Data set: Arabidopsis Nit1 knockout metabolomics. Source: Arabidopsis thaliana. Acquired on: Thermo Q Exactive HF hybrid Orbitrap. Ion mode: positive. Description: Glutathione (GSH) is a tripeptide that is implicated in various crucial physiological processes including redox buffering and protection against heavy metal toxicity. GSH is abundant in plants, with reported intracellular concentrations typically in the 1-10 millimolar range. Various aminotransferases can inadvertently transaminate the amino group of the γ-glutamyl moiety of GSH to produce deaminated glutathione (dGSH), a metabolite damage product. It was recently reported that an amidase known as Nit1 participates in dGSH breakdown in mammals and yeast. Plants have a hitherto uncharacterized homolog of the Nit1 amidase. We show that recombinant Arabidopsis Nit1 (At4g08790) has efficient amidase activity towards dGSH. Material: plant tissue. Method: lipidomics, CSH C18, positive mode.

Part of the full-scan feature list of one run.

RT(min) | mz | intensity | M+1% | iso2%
4.79 | 848.623 | 3.8e5 | 62 | -
4.79 | 367.268 | 3.2e5 | - | -
4.79 | 903.564 | 2.3e6 | 69 | -
4.79 | 923.516 | 1.6e6 | 84 | 35
4.79 | 760.594 | 8.3e5 | 51 | -
4.79 | 709.479 | 3.6e5 | - | -
4.80 | 236.168 | 1.7e6 | - | -
4.80 | 436.342 | 7.3e5 | 35 | -
4.80 | 909.538 | 6.4e5 | - | -
4.81 | 324.217 | 2.8e6 | 22 | -
4.81 | 156.113 | 7.6e5 | - | -
4.81 | 769.487 | 7.2e5 | - | -
4.81 | 784.488 | 6.0e5 | 58 | -
4.81 | 748.550 | 5.8e5 | - | -
4.81 | 258.098 | 4.9e5 | - | -
4.81 | 963.615 | 3.5e5 | - | -
4.81 | 964.623 | 3.4e5 | 26 | -
4.82 | 787.534 | 2.8e6 | 46 | 14
4.82 | 700.574 | 1.8e6 | 40 | 12
4.82 | 773.519 | 8.8e5 | 47 | -
4.82 | 797.519 | 5.0e5 | 66 | -
4.82 | 301.141 | 1.6e6 | 19 | -
4.82 | 366.264 | 1.1e6 | - | -
4.82 | 722.555 | 1.0e6 | 39 | -
4.82 | 219.048 | 7.3e5 | - | -
4.82 | 927.489 | 5.4e5 | 77 | 38
4.82 | 724.490 | 4.3e5 | 40 | -
4.82 | 567.421 | 3.8e5 | 53 | -
4.82 | 276.199 | 3.2e5 | - | -
4.83 | 702.508 | 4.0e6 | 41 | -
4.83 | 864.588 | 6.3e5 | 45 | -
4.83 | 921.569 | 6.2e5 | - | -
4.83 | 730.539 | 3.5e5 | 43 | -
4.84 | 214.080 | 1.5e6 | - | -
4.84 | 478.390 | 6.2e5 | 28 | -
4.84 | 413.267 | 3.9e5 | - | -
4.85 | 214.078 | 1.4e6 | - | -
4.85 | 883.538 | 1.9e6 | 62 | -
4.85 | 744.562 | 1.3e6 | 41 | 14
4.85 | 411.363 | 9.0e5 | 39 | -
